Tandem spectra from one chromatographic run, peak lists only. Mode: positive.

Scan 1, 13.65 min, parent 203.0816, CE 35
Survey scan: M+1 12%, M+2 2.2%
157.0678: 100

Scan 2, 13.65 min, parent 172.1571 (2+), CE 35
142.6611: 13, 163.7243: 100, 255.0911: 12, 272.2809: 13

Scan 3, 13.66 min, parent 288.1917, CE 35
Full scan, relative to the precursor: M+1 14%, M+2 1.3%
114.0988: 100

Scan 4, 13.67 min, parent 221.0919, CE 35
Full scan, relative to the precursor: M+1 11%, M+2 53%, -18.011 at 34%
175.0479: 39, 203.1034: 100

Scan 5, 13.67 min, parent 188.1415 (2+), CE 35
59.0223: 9, 107.1142: 29, 126.1184: 10, 155.3568: 21, 170.1169: 100, 210.1752: 24, 232.1531: 15, 302.1815: 21, 316.2394: 13, 317.1892: 12

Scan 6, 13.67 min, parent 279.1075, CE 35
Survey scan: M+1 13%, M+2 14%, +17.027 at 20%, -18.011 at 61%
99.0568: 4, 117.0668: 18, 261.0140: 100

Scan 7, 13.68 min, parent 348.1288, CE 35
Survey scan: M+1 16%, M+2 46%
123.0537: 14, 151.0651: 22, 168.9610: 100, 180.1014: 11, 185.9774: 9, 330.8373: 7

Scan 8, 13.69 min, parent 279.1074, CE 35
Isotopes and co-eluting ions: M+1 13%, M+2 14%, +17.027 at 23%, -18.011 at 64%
99.0600: 5, 117.0229: 26, 260.9438: 100

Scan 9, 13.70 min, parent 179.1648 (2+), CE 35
149.6637: 10, 170.6943: 100, 269.1968: 11, 286.2473: 9

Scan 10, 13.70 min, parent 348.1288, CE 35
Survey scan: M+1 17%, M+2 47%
123.0462: 14, 151.0738: 22, 169.0257: 100, 180.0588: 10, 186.0152: 9, 330.2276: 5, 330.9359: 5

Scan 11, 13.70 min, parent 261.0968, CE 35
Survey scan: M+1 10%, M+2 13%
99.0171: 100, 243.0474: 99

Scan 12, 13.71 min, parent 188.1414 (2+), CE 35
58.9969: 11, 107.0517: 34, 126.1744: 12, 155.2831: 25, 170.0906: 100, 179.5667: 11, 210.1561: 28, 232.1145: 15, 302.2528: 24, 316.2438: 15

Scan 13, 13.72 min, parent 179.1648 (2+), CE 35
149.7349: 11, 170.7574: 100, 269.2057: 15, 286.2961: 11

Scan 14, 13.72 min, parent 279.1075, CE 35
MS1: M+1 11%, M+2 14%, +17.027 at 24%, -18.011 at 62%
99.0364: 4, 117.0243: 21, 205.0520: 4, 233.1657: 4, 260.9562: 100

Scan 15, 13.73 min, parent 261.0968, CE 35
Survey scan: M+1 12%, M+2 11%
98.9953: 100, 224.8660: 6, 243.0848: 93

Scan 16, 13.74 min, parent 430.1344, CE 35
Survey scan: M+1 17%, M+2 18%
136.0482: 9, 165.0096: 23, 182.0605: 100, 224.0361: 12, 344.1125: 7, 350.1925: 6, 368.1669: 7, 384.0908: 15, 394.1638: 20, 412.1269: 45

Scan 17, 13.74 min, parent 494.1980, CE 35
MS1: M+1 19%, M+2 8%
329.0138: 9, 347.1104: 5, 476.0714: 100

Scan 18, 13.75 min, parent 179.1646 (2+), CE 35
149.7131: 9, 170.7657: 100, 269.1281: 13, 286.2520: 10

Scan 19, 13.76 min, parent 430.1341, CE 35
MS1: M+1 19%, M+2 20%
136.0431: 9, 147.1225: 5, 165.0195: 27, 182.1216: 100, 224.1076: 13, 344.1427: 8, 368.0880: 7, 384.2069: 15, 394.0686: 19, 412.1452: 43

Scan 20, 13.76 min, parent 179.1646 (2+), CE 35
149.6961: 10, 170.7855: 100, 269.1672: 11, 286.2622: 9

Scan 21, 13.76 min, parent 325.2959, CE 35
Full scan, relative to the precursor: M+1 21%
210.1923: 27, 238.2668: 8, 266.2284: 100

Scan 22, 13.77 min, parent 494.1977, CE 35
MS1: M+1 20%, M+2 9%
291.2305: 4, 329.1337: 8, 347.0607: 5, 476.0807: 100

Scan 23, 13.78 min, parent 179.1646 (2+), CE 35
149.7719: 10, 170.7704: 100, 269.0694: 12, 286.2295: 9

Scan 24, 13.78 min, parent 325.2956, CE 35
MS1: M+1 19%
210.1932: 29, 238.2554: 9, 266.1555: 100

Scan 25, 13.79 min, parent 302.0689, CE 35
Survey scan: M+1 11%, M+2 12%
121.9399: 100, 181.0098: 12

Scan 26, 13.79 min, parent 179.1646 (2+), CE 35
149.7466: 8, 170.7386: 100, 269.1324: 10, 286.2263: 9

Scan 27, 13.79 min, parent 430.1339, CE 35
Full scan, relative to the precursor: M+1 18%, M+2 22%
136.1768: 10, 165.0436: 24, 182.1046: 100, 224.1712: 10, 267.2303: 10, 344.1902: 8, 368.1561: 7, 384.0976: 17, 394.0862: 17, 412.1817: 50

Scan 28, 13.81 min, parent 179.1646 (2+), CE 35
149.7608: 12, 170.7605: 100, 269.1398: 14, 286.2382: 12

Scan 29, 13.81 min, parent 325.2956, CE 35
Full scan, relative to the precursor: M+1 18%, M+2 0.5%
210.2147: 31, 266.2538: 100

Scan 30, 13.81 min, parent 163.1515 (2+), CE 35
58.0479: 43, 58.9999: 63, 60.0474: 21, 224.1840: 67, 225.3292: 8, 252.2646: 100, 253.2602: 18, 266.1915: 33, 267.1921: 21, 268.2332: 8

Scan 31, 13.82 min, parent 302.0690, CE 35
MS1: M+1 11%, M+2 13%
122.0141: 100, 181.0412: 13

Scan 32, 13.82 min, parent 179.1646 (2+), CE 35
149.7506: 10, 170.7653: 100, 269.1470: 10, 286.2158: 10

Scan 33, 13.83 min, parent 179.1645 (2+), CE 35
149.7076: 9, 170.7694: 100, 269.1744: 13, 286.2908: 12

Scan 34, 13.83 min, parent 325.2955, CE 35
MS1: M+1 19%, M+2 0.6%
210.2121: 31, 238.2799: 9, 266.2405: 100

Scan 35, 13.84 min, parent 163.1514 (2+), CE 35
58.0424: 37, 59.0337: 61, 60.0985: 18, 182.3244: 8, 224.1821: 64, 225.2668: 8, 252.2460: 100, 253.3904: 16, 266.2415: 38, 267.3100: 21

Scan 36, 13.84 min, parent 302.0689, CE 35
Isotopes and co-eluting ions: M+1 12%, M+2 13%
122.0013: 100, 180.9768: 13

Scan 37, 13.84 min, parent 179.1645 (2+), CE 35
149.7425: 10, 170.7622: 100, 269.1747: 11, 286.2828: 11

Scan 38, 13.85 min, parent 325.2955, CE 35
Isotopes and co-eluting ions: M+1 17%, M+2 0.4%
210.1684: 35, 266.2092: 100, 267.2187: 16

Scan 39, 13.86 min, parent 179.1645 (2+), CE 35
149.7071: 10, 170.6614: 100, 269.1772: 12, 286.2825: 9

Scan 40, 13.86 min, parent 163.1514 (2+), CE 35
57.9938: 40, 59.0369: 71, 60.1065: 26, 182.2499: 10, 224.2121: 68, 225.2285: 11, 252.2498: 100, 253.2155: 18, 266.2523: 40, 267.2058: 19

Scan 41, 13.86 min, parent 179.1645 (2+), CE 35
149.7733: 8, 170.7415: 100, 269.1873: 8, 286.2371: 8

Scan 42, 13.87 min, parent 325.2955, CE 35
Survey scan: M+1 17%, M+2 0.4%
210.2470: 13, 211.2304: 21, 239.2865: 8, 266.2604: 21, 267.2019: 100

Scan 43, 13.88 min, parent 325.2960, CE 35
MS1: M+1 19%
210.1869: 35, 211.2333: 4, 238.2433: 8, 266.2197: 100, 267.2355: 16

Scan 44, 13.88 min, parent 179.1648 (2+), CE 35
149.6554: 9, 170.7349: 100, 269.1455: 13, 286.2975: 10

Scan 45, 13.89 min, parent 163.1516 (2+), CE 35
58.0437: 37, 58.9798: 59, 60.0899: 23, 182.1402: 9, 224.1943: 64, 225.1797: 10, 252.2306: 100, 253.2929: 16, 266.2406: 30, 267.1559: 17

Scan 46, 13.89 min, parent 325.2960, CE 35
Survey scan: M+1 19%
210.2174: 14, 211.1994: 22, 266.2431: 21, 267.2377: 100

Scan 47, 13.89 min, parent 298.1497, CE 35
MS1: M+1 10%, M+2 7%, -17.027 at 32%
101.0056: 6, 118.9947: 46, 279.8168: 13, 280.6923: 100

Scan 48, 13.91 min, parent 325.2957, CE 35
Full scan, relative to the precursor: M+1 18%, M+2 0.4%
210.2115: 36, 238.3010: 9, 266.2408: 100, 267.1998: 15

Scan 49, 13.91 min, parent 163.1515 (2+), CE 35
58.0181: 42, 59.0129: 68, 60.0565: 23, 182.1839: 9, 224.2058: 76, 225.3256: 12, 252.2061: 100, 253.2045: 14, 266.2025: 33, 267.3136: 19

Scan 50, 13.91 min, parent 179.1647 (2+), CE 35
149.6564: 10, 170.7243: 100, 269.1593: 13, 286.3393: 11

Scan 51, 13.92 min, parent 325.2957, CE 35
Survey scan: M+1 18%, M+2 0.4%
210.1493: 16, 239.2814: 9, 267.2663: 100

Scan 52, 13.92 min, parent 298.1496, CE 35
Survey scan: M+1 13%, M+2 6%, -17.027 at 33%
101.0187: 7, 118.9922: 56, 280.0472: 26, 280.7730: 100

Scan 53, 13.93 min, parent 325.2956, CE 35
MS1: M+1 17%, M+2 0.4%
210.2023: 32, 238.2949: 9, 266.1982: 100, 267.2983: 16

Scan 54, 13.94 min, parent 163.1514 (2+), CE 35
57.9871: 40, 59.0402: 67, 60.0973: 22, 182.2803: 9, 224.2337: 76, 225.2060: 8, 252.2350: 100, 253.2434: 18, 266.2160: 39, 267.2842: 16

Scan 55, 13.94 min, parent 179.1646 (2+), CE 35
149.6930: 9, 170.6921: 100, 269.1852: 12, 286.2559: 11

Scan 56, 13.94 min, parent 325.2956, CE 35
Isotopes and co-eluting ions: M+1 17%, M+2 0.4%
210.2303: 17, 211.1711: 22, 266.2627: 21, 267.2454: 100

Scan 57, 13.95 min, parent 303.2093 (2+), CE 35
163.3200: 100

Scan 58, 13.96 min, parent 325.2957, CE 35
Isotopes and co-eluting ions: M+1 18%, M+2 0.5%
210.2078: 34, 266.1468: 100, 267.3362: 16

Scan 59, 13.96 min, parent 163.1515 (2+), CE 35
58.0436: 42, 59.0000: 66, 60.0136: 23, 182.1638: 6, 224.1867: 75, 225.3457: 9, 252.2193: 100, 253.2439: 18, 266.2025: 29, 267.2444: 16

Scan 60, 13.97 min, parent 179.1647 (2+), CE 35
149.6121: 8, 170.7219: 100, 269.1800: 14, 286.2855: 11

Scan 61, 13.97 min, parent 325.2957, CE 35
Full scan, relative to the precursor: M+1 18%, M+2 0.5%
211.2313: 21, 239.2603: 7, 266.2477: 20, 267.2396: 100

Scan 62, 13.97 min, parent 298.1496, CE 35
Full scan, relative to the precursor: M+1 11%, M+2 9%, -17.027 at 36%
101.0339: 12, 118.9961: 100, 166.0489: 32

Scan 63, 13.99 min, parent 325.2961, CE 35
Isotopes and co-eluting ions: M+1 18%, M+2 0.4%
210.1751: 36, 238.2373: 10, 266.2047: 100, 267.2184: 17

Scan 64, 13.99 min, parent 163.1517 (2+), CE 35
58.0231: 44, 59.0438: 70, 60.0514: 22, 182.1792: 9, 224.1794: 67, 225.2036: 10, 252.2282: 100, 253.2885: 19, 266.2284: 34, 267.2533: 20

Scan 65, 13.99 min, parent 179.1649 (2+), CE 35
149.6122: 8, 170.6885: 100, 269.2013: 13, 286.2923: 11

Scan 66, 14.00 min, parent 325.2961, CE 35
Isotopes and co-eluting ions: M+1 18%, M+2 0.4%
210.2105: 14, 211.2045: 23, 266.2083: 22, 267.2194: 100

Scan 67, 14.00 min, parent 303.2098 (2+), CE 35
163.2412: 100

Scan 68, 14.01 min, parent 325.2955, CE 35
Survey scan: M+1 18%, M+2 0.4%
210.2285: 36, 211.2234: 4, 266.1984: 100, 267.3076: 17

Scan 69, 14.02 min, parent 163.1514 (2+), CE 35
57.9744: 38, 59.0003: 61, 60.1261: 20, 182.3331: 10, 224.1979: 58, 252.1991: 100, 253.2008: 19, 266.2116: 37, 267.2031: 16, 268.2028: 8

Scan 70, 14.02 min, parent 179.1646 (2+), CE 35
149.6441: 10, 170.6850: 100, 269.2143: 11, 286.2525: 11

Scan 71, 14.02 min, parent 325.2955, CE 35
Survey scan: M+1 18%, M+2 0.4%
210.2226: 15, 211.2341: 22, 266.2375: 24, 267.2619: 100

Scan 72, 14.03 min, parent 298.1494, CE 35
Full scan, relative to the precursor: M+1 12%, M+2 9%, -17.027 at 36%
101.0536: 16, 118.9095: 100, 152.1492: 6, 166.1548: 27

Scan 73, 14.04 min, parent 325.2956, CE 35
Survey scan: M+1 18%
210.1489: 34, 211.2487: 4, 238.2328: 9, 266.1738: 100, 267.2837: 16

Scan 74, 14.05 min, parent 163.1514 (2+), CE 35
58.0384: 35, 58.9904: 55, 60.0134: 19, 182.2366: 7, 224.2007: 68, 225.2919: 11, 252.2251: 100, 253.2514: 10, 266.2116: 32, 267.2048: 22

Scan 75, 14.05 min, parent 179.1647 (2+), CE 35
149.6999: 10, 170.6867: 100, 269.1671: 14, 286.2452: 11

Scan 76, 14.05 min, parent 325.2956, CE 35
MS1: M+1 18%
210.1741: 14, 211.1944: 23, 266.1671: 22, 267.2202: 100

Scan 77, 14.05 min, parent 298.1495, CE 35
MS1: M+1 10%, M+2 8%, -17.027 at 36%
101.0891: 13, 118.8691: 100, 152.1708: 8, 166.1273: 14, 279.7564: 25

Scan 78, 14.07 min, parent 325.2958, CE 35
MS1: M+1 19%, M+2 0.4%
210.2081: 34, 266.2276: 100, 267.3115: 14

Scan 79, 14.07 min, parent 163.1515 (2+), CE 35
58.0338: 44, 59.0201: 71, 59.9974: 25, 182.2345: 10, 224.2274: 78, 225.2789: 8, 252.2551: 100, 253.3490: 16, 266.2333: 42, 267.1406: 25

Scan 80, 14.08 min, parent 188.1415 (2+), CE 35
58.0267: 29, 59.0194: 25, 107.1305: 100, 126.1030: 36, 179.7090: 44, 210.1839: 73, 232.2121: 52, 302.2198: 73, 316.2506: 35, 317.2184: 29

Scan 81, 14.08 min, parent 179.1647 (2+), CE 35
149.6857: 9, 170.6843: 100, 269.2184: 12, 286.2407: 13

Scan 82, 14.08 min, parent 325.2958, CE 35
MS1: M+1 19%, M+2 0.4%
210.1666: 14, 211.1616: 23, 266.2312: 19, 267.2078: 100

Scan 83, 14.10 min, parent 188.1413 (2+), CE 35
57.9835: 26, 59.0302: 27, 107.0481: 100, 126.1626: 42, 210.1725: 71, 217.1573: 26, 232.2499: 56, 302.2636: 82, 316.2638: 38, 317.2127: 24

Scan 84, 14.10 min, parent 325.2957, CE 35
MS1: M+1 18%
210.1942: 30, 266.2293: 100

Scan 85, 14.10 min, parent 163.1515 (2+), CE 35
58.0084: 42, 59.0092: 64, 60.1512: 25, 182.2503: 8, 224.2518: 73, 225.3494: 9, 252.2154: 100, 253.2799: 17, 266.2541: 37, 267.2031: 19

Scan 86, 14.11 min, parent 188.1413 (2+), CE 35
58.0339: 29, 58.9637: 25, 107.0077: 100, 126.0452: 45, 210.2868: 81, 217.1953: 25, 232.1537: 49, 302.2320: 71, 316.1976: 39, 317.3239: 31

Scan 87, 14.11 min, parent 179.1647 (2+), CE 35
149.6862: 11, 170.6872: 100, 269.1761: 13, 286.2114: 14

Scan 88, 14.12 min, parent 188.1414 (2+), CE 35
58.0331: 24, 59.1163: 28, 107.0440: 100, 126.0831: 43, 210.1584: 68, 217.2283: 21, 232.1906: 50, 302.2585: 67, 316.2806: 39, 317.2564: 39

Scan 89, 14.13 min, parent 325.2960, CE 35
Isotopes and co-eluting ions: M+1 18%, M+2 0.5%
196.1490: 5, 210.1989: 28, 266.1868: 100

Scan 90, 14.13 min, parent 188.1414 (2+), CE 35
58.0664: 25, 59.0249: 27, 107.0301: 100, 126.1995: 40, 210.2406: 78, 217.2437: 20, 232.2941: 49, 302.1848: 68, 316.2280: 32, 317.2334: 30

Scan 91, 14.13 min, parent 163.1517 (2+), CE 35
58.0144: 43, 59.0026: 73, 60.1079: 25, 224.1626: 79, 225.1438: 11, 238.2359: 22, 252.2514: 100, 253.2026: 19, 266.2315: 46, 267.1882: 21

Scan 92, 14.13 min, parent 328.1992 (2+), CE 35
188.3324: 100

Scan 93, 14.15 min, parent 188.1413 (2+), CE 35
58.0308: 26, 59.0787: 29, 107.0772: 100, 126.1908: 37, 210.1544: 83, 217.1487: 18, 232.1582: 48, 302.2572: 72, 316.1314: 36, 317.1621: 31

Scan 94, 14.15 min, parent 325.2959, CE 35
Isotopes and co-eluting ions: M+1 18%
196.1627: 15, 210.1618: 25, 266.1847: 100

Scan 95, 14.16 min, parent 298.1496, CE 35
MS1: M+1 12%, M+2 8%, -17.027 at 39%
101.0749: 6, 119.0034: 48, 279.8167: 13, 280.7029: 100

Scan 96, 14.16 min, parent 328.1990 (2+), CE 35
188.3325: 100

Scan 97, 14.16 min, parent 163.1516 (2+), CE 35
58.0204: 57, 58.9956: 76, 60.0578: 31, 224.2207: 71, 238.1785: 58, 239.2621: 10, 252.2162: 100, 253.2921: 17, 266.2465: 62, 267.2477: 26

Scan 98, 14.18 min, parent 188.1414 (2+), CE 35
58.0952: 25, 59.0389: 32, 107.0409: 100, 126.1705: 38, 210.1350: 79, 217.1390: 18, 232.2058: 46, 302.2268: 75, 316.1985: 34, 317.2309: 29

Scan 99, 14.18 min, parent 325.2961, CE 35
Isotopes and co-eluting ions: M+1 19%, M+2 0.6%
196.1811: 23, 210.1351: 20, 266.2089: 100

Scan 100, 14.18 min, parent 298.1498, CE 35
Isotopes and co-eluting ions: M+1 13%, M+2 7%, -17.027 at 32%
101.0770: 7, 118.9143: 52, 279.8065: 13, 280.7727: 100

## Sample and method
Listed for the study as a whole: Physcomitrium patens, blank sample
Mass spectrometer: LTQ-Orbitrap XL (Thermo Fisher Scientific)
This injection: tissue: gametophore; strain: Gransden; organism: Physcomitrium patens; treatment: 18O treatment
Data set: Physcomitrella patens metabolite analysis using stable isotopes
